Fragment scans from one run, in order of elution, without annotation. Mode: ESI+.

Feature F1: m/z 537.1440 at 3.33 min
Mass|abundance
130.0881|14
132.1000|17
151.8757|15
200.2445|14
205.0184|91
223.0277|100
233.2522|15
239.0038|17
241.0413|64
242.0408|16
245.0805|15
259.0395|19
371.0820|38
372.0853|32

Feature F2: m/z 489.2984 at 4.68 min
Mass|abundance
136.0751|45
164.9375|39
179.1017|36
181.0863|35
228.1436|36
241.0825|41
249.1332|51
274.1444|43
291.1325|36
300.1313|38
341.2571|41
345.7333|45
367.2476|37
489.3053|100

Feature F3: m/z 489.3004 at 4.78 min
Mass|abundance
107.0502|50
150.1024|53
205.1348|64
217.0118|67
237.1421|52
259.1242|53
291.1463|49
292.1545|53
321.2457|51
341.6798|48
356.2254|51
413.2666|85
470.2853|76
489.2974|100

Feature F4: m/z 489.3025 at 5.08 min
Mass|abundance
107.0832|8
135.1193|9
150.0855|7
194.1623|8
197.1430|8
271.2070|7
318.1502|8
331.0243|7
413.2675|17
414.2639|8
438.0681|7
470.2870|21
471.2882|22
489.2996|100

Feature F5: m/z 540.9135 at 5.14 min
Mass|abundance
152.9998|28
202.9477|29
210.0671|21
234.1668|16
352.9475|81
353.9513|19
354.9443|100
355.9497|17
379.0309|90
380.0395|34
380.0888|17
381.0290|64
538.9168|27
540.9157|58

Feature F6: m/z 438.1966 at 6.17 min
Mass|abundance
86.0951|8
119.0531|8
119.0849|9
135.1284|8
275.2251|8
303.1161|12
304.1268|8
316.1957|8
337.1970|7
363.1376|7
377.1648|10
397.1576|7
404.2682|7
438.1969|100

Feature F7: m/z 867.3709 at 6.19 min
Mass|abundance
158.9602|8
204.1167|7
226.1006|7
259.0505|7
322.9079|6
368.1320|7
437.1910|16
448.8000|7
453.1660|100
453.2495|7
454.1677|34
455.1647|19
456.1671|16
569.2604|7

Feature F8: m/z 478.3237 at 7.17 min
Mass|abundance
85.0984|11
107.0852|11
149.0643|15
159.0380|12
166.0577|13
180.0554|12
241.0271|12
242.2848|13
277.1478|14
341.3072|22
343.2303|11
365.1292|12
391.6586|13
478.3224|100

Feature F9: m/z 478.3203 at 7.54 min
Mass|abundance
86.1005|6
121.0983|4
135.1143|4
158.0590|4
184.0720|5
241.1347|5
258.0497|4
284.0833|4
335.9238|4
391.1741|4
434.2561|10
449.3029|4
458.4648|4
478.3203|100

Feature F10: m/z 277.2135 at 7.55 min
Mass|abundance
79.0554|4
93.0681|5
95.0810|4
115.0444|5
119.0909|7
121.0284|18
136.0796|4
136.9366|5
149.0230|100
149.0916|4
150.0249|26
150.0467|5
172.9149|4
186.1012|5

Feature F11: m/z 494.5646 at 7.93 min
Mass|abundance
136.0656|13
140.0737|14
181.0193|13
184.0710|12
184.0945|14
223.0113|15
238.2112|12
268.2974|14
343.2168|14
379.3021|13
391.2842|14
415.2917|12
477.8143|13
494.5635|100

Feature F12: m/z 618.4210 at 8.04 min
Mass|abundance
63.9327|18
89.0584|29
148.0830|18
209.1227|25
211.1369|17
291.2332|27
307.2291|21
319.2180|35
321.2380|100
322.2428|24
350.2388|18
377.3425|17
447.2671|26
618.4190|20

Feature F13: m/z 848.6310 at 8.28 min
Mass|abundance
89.0581|10
104.1061|8
123.1215|4
133.0840|10
184.0737|100
186.0826|6
204.0868|9
221.1391|4
285.2798|5
305.2636|4
408.4596|4
661.6163|12
831.6096|4
848.6353|8

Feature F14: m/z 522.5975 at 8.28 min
Mass|abundance
107.0493|9
115.0829|9
140.0667|9
156.0117|10
184.0752|15
192.1344|9
195.0883|9
206.1638|9
258.1235|9
265.2758|9
367.1449|11
467.3268|10
475.2874|9
522.5949|100

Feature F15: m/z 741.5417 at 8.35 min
Mass|abundance
86.0932|17
126.0591|16
184.0737|100
313.2767|39
314.2781|15
431.2254|16
558.4828|25
559.4816|20
599.5037|64
600.5074|42
603.5327|24
682.4728|45
683.4697|16
741.5496|23

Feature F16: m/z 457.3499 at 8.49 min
Mass|abundance
81.0690|10
97.0274|8
98.0923|15
118.0900|8
146.0653|9
174.1486|19
240.1485|8
287.0871|10
325.3082|19
337.2995|8
363.1303|8
411.2406|9
441.5279|8
457.3475|100

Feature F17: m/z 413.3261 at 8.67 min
Mass|abundance
95.0856|31
124.1118|14
135.1101|12
150.1440|12
189.0884|12
189.1239|12
205.1521|12
215.2527|14
225.1037|12
262.2215|13
297.1433|12
353.1432|12
370.2791|12
413.3213|100

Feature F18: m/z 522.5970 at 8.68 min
Mass|abundance
85.1038|4
118.0899|7
137.1369|4
161.1231|4
163.1478|5
164.0912|4
173.0302|6
173.0851|5
184.0719|5
245.1179|5
270.3165|7
271.3159|4
519.4090|4
522.5975|100

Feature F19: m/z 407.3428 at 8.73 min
Mass|abundance
86.0933|12
89.0678|9
93.0721|8
94.0701|9
101.0769|8
105.0666|8
124.9975|11
182.0830|8
183.1736|8
184.0741|24
185.0794|11
195.0944|10
264.2703|17
407.3423|100

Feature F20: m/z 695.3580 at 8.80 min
Mass|abundance
123.1194|15
184.0736|100
185.0736|28
187.1470|16
372.2743|16
526.1831|18
550.5236|20
552.5396|23
553.5386|27
554.5596|18
581.2446|69
582.2388|59
637.3066|72
659.2855|36

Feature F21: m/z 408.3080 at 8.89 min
Mass|abundance
124.0894|70
125.0017|66
140.0699|27
150.0877|25
182.0876|71
184.0749|100
193.1966|27
206.1539|42
250.1752|47
264.2635|74
266.1709|30
326.0337|31
344.2675|33
406.3650|29

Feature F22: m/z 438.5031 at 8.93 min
Mass|abundance
66.0594|11
83.0823|13
101.0730|21
105.0654|9
155.0797|10
165.1241|10
166.9838|10
175.0338|11
181.1214|9
236.1790|10
269.2399|10
297.1774|10
339.3141|10
438.5007|100

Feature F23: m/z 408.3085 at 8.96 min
Mass|abundance
79.0555|37
95.0862|69
111.1214|43
167.1044|36
182.0873|40
184.0725|100
206.1520|58
221.1679|43
236.2582|51
250.1773|91
250.2169|51
264.2636|46
266.1740|52
389.3252|65

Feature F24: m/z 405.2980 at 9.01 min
Mass|abundance
98.9816|71
137.0952|55
139.1110|63
161.1307|57
163.1100|56
173.0592|58
184.0708|100
203.1470|57
221.1221|57
250.1732|85
264.2621|72
290.2045|55
392.8520|57
405.2981|76

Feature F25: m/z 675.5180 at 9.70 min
Mass|abundance
86.0952|7
89.0604|6
123.1173|6
139.0901|7
184.0692|6
292.2628|7
321.2390|8
322.2266|6
377.2743|8
535.4695|6
617.5018|7
673.4408|10
673.4993|9
675.5145|100

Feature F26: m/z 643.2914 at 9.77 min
Mass|abundance
118.0847|11
138.1234|7
147.0857|6
147.1167|7
155.1168|6
215.1418|6
280.1144|10
281.1151|6
283.2612|11
289.1791|7
509.5451|6
511.2028|6
623.3157|7
643.2938|100

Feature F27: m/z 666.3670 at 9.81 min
Mass|abundance
101.0703|15
147.1194|16
252.2700|16
264.2653|30
335.1753|22
337.2763|52
509.1819|30
510.1891|16
523.4787|15
565.2526|21
599.4979|17
617.5128|14
621.3118|100
622.3146|21

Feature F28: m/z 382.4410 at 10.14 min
Mass|abundance
82.0675|16
86.0638|16
98.1053|17
99.0804|28
119.0835|33
135.1169|28
147.1178|16
184.0758|25
247.2419|17
264.2695|17
280.1208|16
329.3805|17
380.2596|16
382.4404|100

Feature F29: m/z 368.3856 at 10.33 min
Mass|abundance
86.0986|62
95.0597|89
114.0911|71
122.1044|66
133.1046|59
135.1120|54
156.0536|53
165.1211|73
184.0702|100
187.1085|62
247.2070|65
252.2635|95
254.0926|60
324.3195|98

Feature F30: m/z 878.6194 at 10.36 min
Mass|abundance
184.0736|24
252.2679|32
264.2684|61
273.2621|20
283.9989|31
305.9808|47
518.4951|100
519.4951|26
520.5049|27
536.5035|75
537.5063|49
604.5357|20
698.5576|23
860.6024|25

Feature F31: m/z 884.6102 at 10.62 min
Mass|abundance
184.0730|23
219.1205|8
223.1269|8
225.1321|14
227.2022|13
268.0025|12
305.9845|10
627.5305|10
758.5515|9
760.5701|9
881.6393|8
882.4811|10
882.5413|8
884.6073|100

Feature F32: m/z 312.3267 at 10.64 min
Mass|abundance
82.0654|12
108.0481|13
124.0874|13
135.0431|16
149.0749|14
161.1002|13
172.0878|14
178.0978|13
180.0956|14
190.1669|13
201.1290|14
208.1123|13
255.1211|14
312.3274|100

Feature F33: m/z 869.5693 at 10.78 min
Mass|abundance
149.0705|8
150.0652|8
165.1103|6
184.0722|7
197.8187|4
203.1261|7
205.1096|13
206.1343|4
207.1235|100
208.1099|30
209.1044|21
209.1364|4
210.1195|5
808.6034|4

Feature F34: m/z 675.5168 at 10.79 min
Mass|abundance
95.0908|14
184.0760|15
325.2734|18
439.1996|24
495.2647|58
536.5037|23
537.4926|45
538.4980|13
551.3284|89
607.3922|100
607.4638|12
607.5060|12
663.4562|51
675.5148|71

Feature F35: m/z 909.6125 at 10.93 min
Mass|abundance
106.9578|10
124.0872|48
125.0886|7
133.0868|6
162.1011|6
192.0190|6
246.1421|9
247.1674|100
248.1729|15
249.0608|7
249.1368|17
305.9815|8
653.5453|6
685.4388|15

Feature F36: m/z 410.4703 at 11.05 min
Mass|abundance
97.0665|14
111.0816|14
132.0977|12
133.0178|14
133.0866|12
145.0908|12
147.1170|11
151.1099|11
187.1062|12
238.1840|13
242.2809|17
270.2452|13
408.3833|13
410.4694|100

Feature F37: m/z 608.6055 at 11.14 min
Mass|abundance
86.0948|29
281.2956|30
282.2779|100
283.2913|27
307.3082|41
308.2856|45
325.3159|45
326.3272|36
447.4226|31
545.5182|28
563.5477|41
605.5864|39
606.4935|30
606.6761|39

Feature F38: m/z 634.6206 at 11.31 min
Mass|abundance
84.1109|14
264.2686|70
265.2724|30
282.2773|45
307.3079|52
308.2945|100
309.2971|21
310.3060|17
325.3205|51
326.3247|21
327.3292|16
589.5710|26
592.5864|13
632.6120|14

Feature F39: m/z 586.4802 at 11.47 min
Mass|abundance
97.1037|5
276.9922|5
282.3174|5
307.3120|25
308.2944|100
309.2981|8
310.3112|5
311.3179|4
325.3213|33
529.4207|7
583.5834|7
584.5692|5
584.6105|6
586.4823|46

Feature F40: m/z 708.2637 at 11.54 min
Mass|abundance
184.0722|98
286.3126|21
663.4562|29
667.2387|75
668.2396|54
669.2357|77
670.2385|40
687.2429|22
705.5314|29
705.5815|27
706.4777|24
706.5573|59
706.6452|23
708.2644|100

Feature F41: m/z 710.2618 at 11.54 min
Mass|abundance
137.0950|13
184.0719|48
363.1703|18
551.3201|16
607.3904|13
608.3836|13
664.4309|15
667.2405|100
668.2408|46
669.2316|39
670.2390|22
671.2097|12
685.2357|14
708.6447|12

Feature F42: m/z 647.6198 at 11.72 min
Mass|abundance
109.1043|12
236.2368|11
246.0867|12
264.2678|100
282.2769|18
292.2990|12
536.5733|14
585.4750|16
632.6357|20
633.6425|12
644.6172|14
645.4738|14
645.5111|17
645.5859|12

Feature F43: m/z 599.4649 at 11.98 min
Mass|abundance
106.0692|16
111.1191|13
124.0849|18
151.1110|16
154.1080|15
163.1450|17
233.1698|14
311.2555|14
329.3258|17
482.5411|15
535.5552|15
596.5974|17
597.5256|18
599.4633|100

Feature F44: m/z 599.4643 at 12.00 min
Mass|abundance
83.0949|14
101.0628|16
121.1114|14
140.0714|12
167.2045|11
225.1897|12
311.2957|24
315.2135|11
391.3630|12
523.5481|12
596.5751|19
597.5303|18
597.5765|18
599.4622|100

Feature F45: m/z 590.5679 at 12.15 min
Mass|abundance
83.0514|22
167.0940|21
169.1947|21
187.0353|20
262.2452|19
263.2422|33
308.2943|100
309.3088|30
310.3129|21
325.3217|47
529.4231|40
530.7043|24
588.5486|44
590.5701|26

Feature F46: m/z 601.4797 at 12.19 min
Mass|abundance
101.0768|27
105.0685|15
121.1071|14
142.0972|15
227.1927|14
321.2386|42
338.3329|14
498.5117|14
543.4409|18
545.5055|15
599.4720|22
599.5479|29
599.6821|14
601.4785|100

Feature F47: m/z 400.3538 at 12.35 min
Mass|abundance
119.0836|10
130.0814|11
148.1097|9
149.0353|10
149.0741|10
172.1403|10
195.1080|9
207.1355|11
239.1116|9
259.2044|10
284.2616|14
383.1026|9
388.6904|11
400.3564|100

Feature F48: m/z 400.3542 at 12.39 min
Mass|abundance
133.0795|11
173.0927|11
182.1068|11
191.0116|12
200.1234|11
268.3040|11
279.1067|12
284.2508|11
294.1553|11
295.2610|11
315.1711|11
381.3103|17
385.3266|12
400.3568|100

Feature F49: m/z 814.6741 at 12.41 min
Mass|abundance
184.0726|100
252.2673|6
264.2672|30
265.2704|11
282.2797|6
522.6012|6
604.5955|7
605.6146|6
616.6036|11
617.6071|6
634.6091|9
796.6620|15
797.6706|9
811.5954|6

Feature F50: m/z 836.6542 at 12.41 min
Mass|abundance
86.0932|5
89.1052|7
101.0668|6
132.1021|7
183.1770|6
184.0736|100
269.7255|6
483.5378|6
567.2696|6
652.5985|7
735.7986|5
782.5612|7
834.6223|6
836.6566|39

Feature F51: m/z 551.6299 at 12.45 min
Mass|abundance
88.0743|42
254.2843|22
270.2797|86
282.3159|47
284.2945|20
298.3126|17
311.2950|62
311.3464|16
312.2972|17
464.5177|17
508.5446|17
509.5482|30
534.5552|18
551.6272|100

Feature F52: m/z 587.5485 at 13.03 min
Mass|abundance
124.0830|32
162.8376|17
232.1597|18
265.2722|29
306.2734|100
307.2810|23
308.2943|75
313.2838|17
323.3031|23
325.3236|32
373.2861|19
511.3757|17
584.6188|22
585.5357|28

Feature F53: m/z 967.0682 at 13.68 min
Mass|abundance
288.9221|14
324.8971|11
363.9487|10
389.9687|12
423.7866|11
640.7659|10
706.7540|11
785.2114|14
843.8569|10
864.5916|10
864.7084|10
922.0123|100
923.0121|39
927.2216|11

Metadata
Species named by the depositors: Pseudomonas aeruginosa group
Acquired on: maXis
This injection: health: cystic fibrosis; material: sputum culture in artificial CF medium; setting: pH 6
Dataset: WinCF pH Experiments
